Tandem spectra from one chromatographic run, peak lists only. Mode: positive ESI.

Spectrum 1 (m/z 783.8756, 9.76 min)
87.0441	51
117.0902	71
175.1358	31
233.1760	41
305.8685	36
325.2233	32
383.2629	32
467.3098	41
467.8085	43
505.3371	37
525.3557	42
525.8555	37
583.9004	39
612.4174	40
621.4163	52
737.4950	51
780.5463	46
781.2137	62
781.5603	46
781.8912	204
782.2233	226
783.8770	999

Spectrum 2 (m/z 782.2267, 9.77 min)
87.0449	377
99.0799	212
117.0897	393
157.1208	198
175.1326	253
389.2572	249
409.2695	297
438.7892	268
447.2943	280
467.3042	336
467.8099	231
496.3321	431
496.8284	225
525.3521	379
525.8514	270
603.4112	257
621.4236	361
737.5031	266
779.5169	235
780.2444	251
780.5276	290
782.2205	999

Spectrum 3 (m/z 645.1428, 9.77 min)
99.0798	543
117.0912	681
175.1321	521
186.1255	570
215.1448	407
233.1749	489
244.1677	433
247.8327	327
267.1787	999
286.8612	340
305.8755	521
313.1998	446
351.2263	355
371.2436	306
389.2526	562
409.2683	433
438.7910	424
447.2936	751
467.3086	560
505.3336	614
563.3791	777
621.4144	640

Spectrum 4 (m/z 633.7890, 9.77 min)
81.0310	166
87.0464	237
101.0973	168
108.0868	164
115.0741	162
117.0912	623
118.0919	189
157.1221	168
175.1354	407
176.1340	168
185.1172	159
195.1510	339
233.1732	476
235.1590	180
244.1640	218
264.1696	162
319.1888	999
389.2489	159
447.2972	230
621.4200	166
631.4029	535
631.4916	792

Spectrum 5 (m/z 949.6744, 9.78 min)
87.0425	252
99.0796	312
101.0957	368
115.0765	310
117.0909	540
157.1221	324
175.1331	384
186.1257	253
233.1743	269
244.1678	525
273.1894	550
302.2067	348
447.2960	430
621.4189	357
679.4560	331
737.4941	328
795.5471	320
853.5806	310
945.6485	999
946.1416	975
946.6497	654
947.1519	383

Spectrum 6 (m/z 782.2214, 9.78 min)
87.0433	519
99.0800	255
117.0904	262
175.1328	342
215.1491	162
331.2152	204
389.2483	174
438.2921	372
438.7956	162
447.2967	183
467.3160	279
496.3316	167
505.3273	256
621.4272	177
679.4601	314
737.4936	369
778.5434	226
779.5284	302
779.8875	218
780.2144	195
780.5839	176
782.2213	999

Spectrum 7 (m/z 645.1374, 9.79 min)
99.0797	488
117.0913	836
157.1219	334
186.1250	585
215.1454	416
244.1670	425
247.8293	467
267.1760	447
273.1888	561
305.8746	621
325.2238	370
380.2433	350
389.2520	646
409.2708	559
409.7714	351
438.2886	337
447.2925	999
496.3323	489
505.3315	350
563.3768	617
621.4135	878
643.4861	362

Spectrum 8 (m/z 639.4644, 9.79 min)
81.0299	557
99.0793	498
101.0953	434
117.0907	999
175.1330	604
186.1247	746
247.8319	594
267.1770	430
305.8732	434
325.2023	493
331.2163	432
360.2480	447
389.2494	464
409.2672	513
438.2856	724
438.7841	432
447.2913	889
467.3080	442
505.3256	425
525.3536	479
563.3687	434
621.4233	444

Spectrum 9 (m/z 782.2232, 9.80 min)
87.0428	176
117.0912	221
233.1721	124
306.2079	105
313.1952	110
325.2174	159
344.9007	140
364.2527	110
380.2466	131
389.2494	135
438.2883	128
438.7918	127
496.3372	188
679.4611	134
737.5091	128
776.2219	179
776.5483	190
776.8787	110
779.5217	207
780.2305	128
780.5734	163
782.2198	999

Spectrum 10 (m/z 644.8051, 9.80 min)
99.0791	642
117.0905	833
175.1335	560
186.1241	684
215.1465	421
233.1759	544
244.1666	392
247.8298	699
267.1778	749
305.8714	367
313.1999	452
351.2212	486
389.2529	517
409.2705	521
409.7723	382
438.2868	694
447.2899	999
467.3091	437
503.3147	403
505.3316	956
563.3763	583
621.4147	640

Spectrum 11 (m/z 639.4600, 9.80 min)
99.0798	595
117.0904	535
175.1331	454
233.1738	359
244.1638	495
247.8269	394
248.1627	352
273.1843	458
302.2075	334
325.1979	398
337.1046	363
380.2473	599
389.2502	460
409.2698	522
409.7709	539
438.2858	659
438.7888	400
447.2944	999
467.3102	419
496.3250	441
505.3313	441
621.4214	427

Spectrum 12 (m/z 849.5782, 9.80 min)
81.0307	72
87.0432	67
117.0928	74
157.1215	82
175.1334	38
233.1829	71
337.1214	51
371.2418	58
678.5141	45
682.5642	45
717.5044	40
805.5359	54
826.5693	113
827.0699	88
845.0472	48
845.5658	119
846.0834	39
846.5700	112
847.0940	276
847.5111	64
847.6002	337
849.5740	999

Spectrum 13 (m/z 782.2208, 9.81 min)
87.0444	145
99.0804	151
115.0774	128
117.0911	213
175.1317	135
186.1290	118
267.1790	112
438.2899	228
447.2918	193
467.3148	151
496.3295	142
505.3364	135
525.3560	187
554.3665	140
612.4103	110
679.4562	163
737.4979	217
778.5267	109
779.5191	139
780.2393	198
780.5603	139
782.2253	999

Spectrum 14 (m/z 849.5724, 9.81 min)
99.0804	62
157.1210	45
213.1169	41
215.1612	41
264.1811	41
365.1328	48
679.5267	110
680.5338	53
805.5410	55
826.5692	51
827.0705	65
827.5858	67
845.0815	39
845.5925	166
846.1121	49
846.5738	45
846.6271	50
846.9152	50
847.1011	240
847.2485	46
847.5914	332
849.5746	999

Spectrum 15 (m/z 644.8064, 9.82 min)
81.0298	369
99.0790	364
117.0903	999
175.1336	419
186.1248	845
233.1755	460
244.1661	373
247.8316	689
267.1763	795
273.1885	367
286.8579	420
305.8746	401
389.2505	627
409.2651	551
438.7917	379
447.2927	992
467.3045	557
467.8146	511
505.3319	802
554.3719	391
563.3771	517
621.4185	623

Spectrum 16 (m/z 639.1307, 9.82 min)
117.0919	999
186.1237	614
215.1453	504
228.8175	450
233.1770	352
244.1695	521
247.8281	588
248.1675	337
267.1756	547
273.1870	515
302.2027	508
325.2022	394
342.2206	374
389.2506	631
409.2669	787
409.7737	539
438.2897	450
447.2928	783
467.3112	932
496.3304	601
505.3335	573
563.3776	554

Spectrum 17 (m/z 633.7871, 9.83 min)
81.0299	180
87.0440	158
99.0788	188
101.0946	160
108.0842	263
117.0904	435
137.1061	298
157.1205	168
166.1285	164
175.1340	390
186.1245	170
195.1456	242
206.1382	160
215.1497	195
233.1745	191
273.1888	142
319.1871	644
320.1897	140
505.3301	162
621.4240	223
631.4031	272
631.4876	999

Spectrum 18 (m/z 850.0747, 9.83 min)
81.0284	47
87.0415	70
115.0748	40
117.0906	45
157.1239	89
235.1601	37
397.2726	48
531.4434	45
679.5261	135
680.5342	47
805.5417	40
826.5203	37
826.5697	84
827.0737	113
845.5876	54
846.5630	52
846.8936	41
847.1043	267
847.5931	301
847.9098	86
848.1009	145
850.0771	999

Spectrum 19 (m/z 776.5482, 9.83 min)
99.0797	534
115.0747	330
117.0907	999
157.1223	481
175.1341	514
215.1455	315
233.1746	388
286.8607	288
325.2274	377
409.2675	292
438.2856	303
447.2896	297
467.3082	350
496.8358	357
505.3381	337
525.3555	301
554.3687	339
563.3734	408
583.8897	301
621.4207	350
679.4550	295
737.5066	354

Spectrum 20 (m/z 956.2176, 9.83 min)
81.0313	381
87.0428	615
99.0802	503
117.0899	397
175.1331	347
389.2505	472
447.2903	852
505.3362	634
563.3789	516
564.3774	397
621.4177	999
679.4590	998
680.4699	381
737.5029	854
738.5090	583
795.5385	849
796.5447	692
853.5829	590
911.6289	521
912.6300	406
936.6327	384
956.2092	411

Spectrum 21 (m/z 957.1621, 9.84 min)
87.0441	485
117.0909	283
175.1329	362
273.1857	226
389.2559	229
447.2928	293
505.3328	504
563.3782	445
564.3804	227
621.4230	517
622.4246	217
679.4594	639
737.4980	450
738.5085	285
795.5425	549
853.5828	399
911.6312	317
936.6444	299
937.1319	232
937.6386	230
954.6863	346
957.1657	999

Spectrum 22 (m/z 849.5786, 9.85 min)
87.0430	67
99.0829	67
101.0626	47
115.0734	47
157.1235	172
206.1436	54
295.1918	56
677.5052	54
679.5233	111
680.5255	47
681.5350	48
806.5370	45
826.5353	56
826.5754	78
827.0624	73
845.1038	47
845.5919	150
846.0868	69
847.1010	216
847.2273	87
847.6043	269
849.5746	999

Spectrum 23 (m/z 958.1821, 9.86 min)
87.0438	241
99.0795	91
117.0908	119
203.1281	70
447.2982	114
505.3425	239
563.3773	158
621.4181	133
679.4619	189
680.4620	107
737.5048	230
795.5387	229
853.5887	174
911.6331	122
912.6365	74
936.6401	174
937.1464	155
937.6450	84
954.6881	72
955.7085	84
956.2102	113
958.1849	999

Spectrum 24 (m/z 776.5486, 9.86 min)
87.0452	854
99.0801	999
117.0926	869
175.1341	506
186.1273	654
215.1486	363
233.1747	423
244.1685	535
323.9010	366
389.2493	509
409.2722	449
438.2888	646
447.2976	639
467.3110	773
496.3324	423
505.3354	537
525.3519	553
525.8512	361
554.3703	381
563.3843	407
679.4647	389
773.5601	381

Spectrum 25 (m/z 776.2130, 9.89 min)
87.0431	851
99.0803	642
115.0745	414
117.0901	937
175.1319	430
233.1716	414
247.8305	529
267.1777	416
325.2213	526
351.2231	390
389.2479	596
438.2930	999
447.2922	862
467.3072	535
496.3286	674
505.3433	403
525.3516	660
563.3764	454
621.4165	400
680.4665	376
737.5070	572
738.5094	344

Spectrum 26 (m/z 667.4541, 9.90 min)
99.0794	39
117.0910	105
175.1320	35
186.1266	43
233.1754	66
244.1683	41
267.1761	53
285.8497	39
305.8708	75
325.1890	35
325.2134	70
365.1398	82
389.2410	31
447.2920	42
495.8242	30
621.4149	30
664.4672	76
665.1322	32
665.4409	56
665.4691	44
665.5554	49
667.4555	999

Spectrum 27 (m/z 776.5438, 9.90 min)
81.0688	418
87.0445	478
99.0792	706
115.0772	389
117.0894	600
175.1317	886
215.1462	447
244.1701	425
267.1782	483
389.2483	430
409.2665	651
438.2838	550
447.2922	999
467.3075	660
496.3368	663
496.8260	502
505.3352	586
525.3473	720
563.3784	550
621.4156	720
679.4615	526
737.4958	406

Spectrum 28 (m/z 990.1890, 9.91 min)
115.0745	38
117.0934	36
175.1360	38
186.1210	44
365.1348	35
505.3349	60
563.3845	33
621.4208	85
737.4930	49
799.5235	37
853.5830	61
936.6691	40
960.1461	48
961.1680	59
986.1724	39
986.6578	51
987.2116	258
987.7156	217
988.2051	144
988.6117	98
988.6784	560
990.1843	999

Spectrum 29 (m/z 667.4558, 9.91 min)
87.0432	33
99.0827	39
117.0905	98
157.1274	34
175.1342	42
186.1286	41
215.1502	44
233.1725	32
244.1667	75
273.1887	59
302.2111	30
305.8721	35
325.1993	114
365.1385	35
380.2513	44
445.2751	40
648.4445	34
664.4547	42
665.1398	31
665.4648	33
665.8086	50
667.4568	999

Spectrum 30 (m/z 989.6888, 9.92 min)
175.1368	29
371.2416	36
447.2965	44
506.3439	24
621.4203	42
661.4423	19
679.4782	37
737.5023	37
795.5430	31
823.5853	21
903.1284	27
960.6680	46
961.6599	29
969.6721	25
985.6773	21
985.7341	21
986.1986	73
986.7054	94
987.0638	26
987.2158	155
987.7073	121
989.6850	999

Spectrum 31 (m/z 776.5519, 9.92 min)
87.0435	481
99.0791	962
115.0747	657
117.0913	999
175.1341	518
233.1752	620
247.8304	518
267.1798	776
286.8601	507
325.2185	674
331.2114	490
389.2511	860
409.2692	804
447.2943	639
467.3096	863
496.3343	699
525.3496	484
563.3776	583
583.4007	572
621.4183	840
679.4566	620
737.5087	569

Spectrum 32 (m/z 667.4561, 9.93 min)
81.0339	31
87.0442	34
99.0800	34
117.0906	59
175.1329	56
186.1267	68
215.1452	25
233.1740	39
248.1686	33
273.1892	26
325.2215	27
331.2236	32
344.9043	23
365.1372	74
389.2584	28
437.7844	24
445.2805	34
496.3399	41
621.4159	23
664.4667	23
665.8008	55
667.4579	999

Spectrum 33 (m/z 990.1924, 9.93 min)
117.0912	47
175.1352	75
505.3535	21
563.3856	37
621.4191	57
679.4583	41
680.4683	27
737.4988	45
738.5131	21
795.5475	26
797.5521	26
853.6018	35
902.1146	22
970.6797	23
986.2188	36
986.6830	37
987.2048	175
987.7023	165
988.2132	108
988.5948	22
988.6805	375
990.1911	999

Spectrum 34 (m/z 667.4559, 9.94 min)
81.0313	26
99.0801	35
117.0897	52
186.1255	74
215.1456	31
233.1777	31
244.1647	32
247.8318	35
267.1778	41
305.8730	26
306.2019	28
365.1442	26
387.2506	32
409.2712	25
447.2905	34
621.4224	35
660.4564	26
664.4602	23
665.4642	56
665.5330	33
665.8073	50
667.4549	999

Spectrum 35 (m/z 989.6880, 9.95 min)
99.0797	22
117.0933	42
175.1328	38
233.1702	22
447.2945	15
505.3487	17
563.3765	21
621.4247	27
679.4662	18
737.5043	29
738.5085	21
795.5422	18
831.5244	15
853.5813	23
969.6757	21
985.7181	17
986.2104	47
986.7013	62
986.7585	15
987.2050	114
987.7155	161
989.6874	999

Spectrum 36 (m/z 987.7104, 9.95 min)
81.0288	261
87.0440	424
99.0799	268
117.0890	407
175.1345	335
233.1758	492
447.2908	674
505.3418	221
563.3759	300
621.4210	435
679.4731	517
680.4590	367
737.4919	221
795.5440	364
853.5962	503
854.5915	246
911.6340	282
967.6845	218
970.6712	289
985.2308	221
986.2001	535
987.7135	999

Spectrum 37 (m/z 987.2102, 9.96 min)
117.0925	138
159.1416	75
175.1307	121
197.1142	64
302.2109	95
389.2489	74
447.2882	132
505.3311	120
563.3832	144
621.4189	131
679.4678	105
737.5078	162
795.5413	119
796.5364	85
853.5806	95
911.6076	69
966.1602	64
979.2112	75
983.7249	94
984.7502	84
985.6643	75
987.2119	999

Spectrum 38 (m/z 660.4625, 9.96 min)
81.0305	280
117.0922	888
175.1330	441
186.1222	266
215.1472	300
233.1736	314
244.1666	425
247.8293	425
267.1725	275
286.8645	322
409.2683	386
438.2870	358
438.7912	405
447.2923	400
467.3084	325
505.3454	372
563.3828	258
621.4229	433
657.4373	924
657.7742	999
658.1030	441
658.4279	311

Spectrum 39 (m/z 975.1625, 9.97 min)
115.0769	120
117.0923	181
157.1220	96
175.1328	195
273.1897	170
291.2149	96
299.7261	75
337.1072	71
447.2917	84
505.3343	88
563.3740	91
679.4420	73
735.4794	78
795.5632	90
838.6414	78
951.6368	100
952.6689	86
971.6767	124
972.1989	152
972.6845	232
973.1939	150
975.1658	999

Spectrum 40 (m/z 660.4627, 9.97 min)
81.0307	212
99.0813	231
117.0920	844
157.1203	200
175.1344	366
233.1715	188
247.8320	464
286.8585	196
409.2675	237
438.2885	235
438.7882	243
447.2955	329
505.3311	349
525.3564	186
563.3763	280
621.4171	392
641.4366	229
657.4389	999
657.5007	309
657.7744	697
658.1117	584
658.4448	445

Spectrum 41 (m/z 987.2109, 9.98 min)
87.0434	147
99.0760	102
157.1193	111
175.1316	91
447.2942	207
505.3400	131
563.3771	224
619.3980	134
621.4155	193
679.4617	211
737.4973	150
738.5089	110
795.5446	297
796.5436	161
853.5848	181
854.5898	127
911.6249	212
912.6316	79
969.6625	159
984.7222	136
985.2327	230
987.2095	999

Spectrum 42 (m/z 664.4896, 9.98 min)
81.0301	728
87.0440	537
99.0804	648
117.0904	768
186.1227	464
233.1745	480
244.1694	683
247.8313	758
248.1730	552
267.1790	507
273.1870	477
305.8721	515
325.2220	630
389.2541	605
409.2683	504
438.2880	693
447.2929	999
467.3103	768
496.3252	522
505.3321	728
563.3770	500
621.4213	522

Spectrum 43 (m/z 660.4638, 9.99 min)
81.0303	469
99.0795	343
101.0949	334
117.0919	745
157.1213	370
175.1317	351
186.1247	330
233.1778	370
247.8340	489
273.1893	390
302.2041	268
380.2497	294
389.2500	411
438.2927	281
447.2939	425
505.3384	353
563.3751	363
621.4165	354
657.4409	897
657.7733	999
658.1071	784
658.4462	442

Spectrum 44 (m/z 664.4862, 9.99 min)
81.0303	382
87.0434	522
115.0750	434
117.0911	729
157.1237	378
175.1322	535
186.1227	627
215.1454	999
247.8268	454
267.1755	429
302.2101	409
325.2189	827
351.2237	557
389.2584	410
438.2869	595
447.2900	767
467.3061	617
496.3338	374
496.8371	410
505.3352	394
563.3809	482
621.4227	631

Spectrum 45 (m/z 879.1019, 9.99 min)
81.0328	53
117.0915	93
157.1255	69
273.1779	50
338.1074	57
409.2671	49
783.8590	61
855.6003	89
856.0837	94
856.5984	101
857.1042	72
864.8846	49
874.2837	50
874.5981	76
875.0939	73
875.6432	52
876.1188	363
876.4054	52
876.6185	203
876.7041	70
877.1313	211
879.1013	999

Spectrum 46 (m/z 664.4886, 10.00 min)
81.0306	402
115.0732	247
117.0910	999
175.1341	429
186.1244	744
215.1479	320
247.8316	541
267.1795	418
286.8616	314
305.8746	494
325.2151	480
344.9049	269
380.2458	422
389.2513	669
409.2672	300
438.2899	396
447.2936	388
467.3081	300
496.3264	370
505.3344	440
563.3782	601
621.4182	516

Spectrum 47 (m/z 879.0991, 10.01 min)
99.0788	40
117.0916	82
157.1233	69
191.0235	42
313.1889	39
390.2581	38
467.3190	56
487.3239	49
613.9325	44
737.5148	40
826.5764	62
844.5529	57
855.5958	92
856.0931	82
874.5992	48
875.0888	50
875.6479	83
876.0328	52
876.1193	229
876.6206	214
877.1287	135
879.1021	999

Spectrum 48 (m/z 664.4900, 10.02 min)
81.0310	504
87.0434	424
99.0803	497
117.0906	999
175.1338	560
186.1242	422
215.1479	367
233.1765	327
247.8287	566
267.1779	594
273.1885	353
305.8766	425
325.2210	700
344.9059	455
389.2522	565
409.2657	572
438.2917	339
447.2932	660
505.3320	568
525.3506	328
563.3771	456
621.4226	592

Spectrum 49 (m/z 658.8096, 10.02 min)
81.0312	572
99.0793	572
117.0914	473
157.1221	354
166.1304	309
175.1337	446
186.1260	519
215.1446	439
244.1643	521
247.8294	631
267.1782	608
273.1877	313
331.2273	304
389.2533	693
409.2682	711
438.2853	574
447.2955	999
467.3139	455
496.3307	471
525.8528	386
563.3736	389
621.4207	551

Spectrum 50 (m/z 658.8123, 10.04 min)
81.0287	440
115.0741	457
117.0906	724
157.1222	359
233.1802	397
247.8325	999
267.1781	799
273.1866	363
305.8738	363
313.1985	448
331.2266	657
380.2423	385
389.2545	467
409.2719	619
438.2899	826
447.2927	765
467.3114	539
467.8160	505
496.3354	470
505.3348	510
563.3792	392
621.4212	426

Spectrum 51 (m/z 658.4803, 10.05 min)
81.0298	658
99.0808	473
117.0906	997
175.1329	621
186.1260	699
215.1514	520
228.8161	516
233.1757	510
247.8292	954
267.1789	695
273.1835	526
302.2085	502
389.2501	703
409.2680	999
438.2879	726
447.2933	666
467.3076	849
496.3275	575
505.3362	642
525.3448	520
563.3760	465
621.4159	526

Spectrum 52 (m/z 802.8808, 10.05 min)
87.0462	89
99.0825	96
101.0684	128
203.1248	102
209.1101	85
325.2111	126
337.1026	181
365.1402	87
399.4117	89
539.8602	91
699.4693	89
783.5345	353
783.8655	426
784.2010	128
784.5455	100
799.2449	109
799.5654	270
800.0021	107
800.5524	529
800.8973	488
801.2219	248
802.8785	999

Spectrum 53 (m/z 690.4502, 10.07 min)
91.0761	87
175.1307	94
233.1778	73
255.2380	205
403.2544	92
495.3223	98
593.5228	73
621.9055	90
667.4619	596
667.5421	94
667.7919	999
668.1202	405
668.4529	427
668.7856	187
686.7964	287
687.1352	488
687.4626	389
687.5372	242
688.1328	122
688.4585	108
688.5417	100
690.4564	270

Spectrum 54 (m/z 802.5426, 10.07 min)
87.0419	250
117.0881	64
175.1362	82
233.1730	99
284.2224	82
389.2423	75
489.3299	54
670.4557	70
737.6602	67
783.5464	281
783.8773	194
784.1989	72
784.5536	73
799.2327	169
799.5325	167
799.5760	207
799.6178	133
800.0205	104
800.4689	59
800.5773	151
800.8958	234
802.5405	999

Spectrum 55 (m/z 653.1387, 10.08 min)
108.0857	52
137.1082	44
175.1333	47
317.1737	46
337.1053	999
338.1112	206

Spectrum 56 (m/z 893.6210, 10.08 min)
99.0805	94
101.0945	84
157.1200	182
200.1191	192
215.1637	90
235.1749	78
338.1184	82
353.2394	72
437.2734	88
445.3060	98
478.4229	88
487.3298	76
621.4186	86
783.5272	139
873.7071	82
889.6050	143
889.7094	86
890.5674	88
891.1379	313
891.6454	174
891.7013	123
893.6198	999

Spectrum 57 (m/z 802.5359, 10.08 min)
87.0432	139
200.1205	89
203.1288	158
272.1870	80
313.2057	75
319.2094	74
417.2430	80
487.3557	80
667.4522	117
737.4692	104
738.5097	80
783.5507	124
783.8699	481
784.2077	211
784.5421	114
798.9060	96
799.5143	154
799.5808	141
799.9014	109
800.5490	309
800.8928	390
802.5468	999

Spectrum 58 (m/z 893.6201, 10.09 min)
87.0416	77
99.0845	74
133.1385	59
157.1245	59
215.1597	78
217.1984	51
371.2424	64
417.2456	60
611.3849	77
612.4038	52
783.5511	51
815.0450	71
841.5701	54
872.6030	48
872.6341	48
889.6175	73
890.6025	103
891.0200	64
891.1520	118
891.4731	65
891.6381	171
893.6232	999

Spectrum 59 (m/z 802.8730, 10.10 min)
87.0438	157
215.1520	143
226.9456	101
315.2042	98
337.1074	96
591.3812	89
668.1282	96
783.5491	181
783.8119	89
783.8868	136
784.5190	157
799.4636	87
799.5250	177
799.5760	118
800.0326	163
800.4917	118
800.5552	213
800.6364	89
800.8964	371
801.0654	109
801.2241	364
802.8788	999

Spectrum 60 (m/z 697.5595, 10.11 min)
87.0390	57
99.0396	62
215.1438	159
244.1626	49
245.8315	55
279.1902	59
307.6978	48
337.1068	66
338.1067	82
416.3135	61
621.4131	55
667.4706	91
667.7994	100
679.4600	49
694.4223	81
694.9805	213
695.2199	180
695.4789	340
695.5592	99
695.7266	178
695.9875	129
697.5566	999

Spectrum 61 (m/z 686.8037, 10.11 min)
117.0940	128
133.0873	86
175.1384	99
197.1187	65
255.1600	65
273.1770	68
351.2271	77
403.2461	138
466.7918	64
525.3558	74
665.1006	71
667.4576	184
667.7885	413
668.1184	174
679.4598	84
683.5138	68
683.5353	65
684.4888	181
684.5302	104
684.7795	70
684.8171	119
686.8030	999

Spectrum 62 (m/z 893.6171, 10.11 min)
81.0329	103
87.0428	148
99.0809	83
117.0919	132
139.0771	73
157.1211	142
175.1305	91
200.1216	97
337.1082	89
415.2115	75
429.2791	83
562.1290	71
583.4534	83
784.2050	73
814.5875	71
842.4054	81
881.5833	79
890.1727	79
890.4102	105
891.1476	255
891.6494	211
893.6115	999

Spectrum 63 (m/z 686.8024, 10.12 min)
81.0323	109
87.0435	62
99.0785	105
117.0907	159
156.0932	56
175.1293	60
186.1192	57
243.1552	60
313.1994	55
316.2126	72
445.2770	62
466.7995	83
467.3037	73
633.5076	60
667.1202	72
667.4579	179
667.7905	153
668.1145	135
683.5010	117
684.4846	142
684.8134	109
686.7997	999

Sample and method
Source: Homo sapiens
MS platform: maXis
Study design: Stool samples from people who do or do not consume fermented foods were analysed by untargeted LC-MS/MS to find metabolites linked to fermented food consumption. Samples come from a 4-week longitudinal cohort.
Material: feces
Project: Danone fermentation study
Accession: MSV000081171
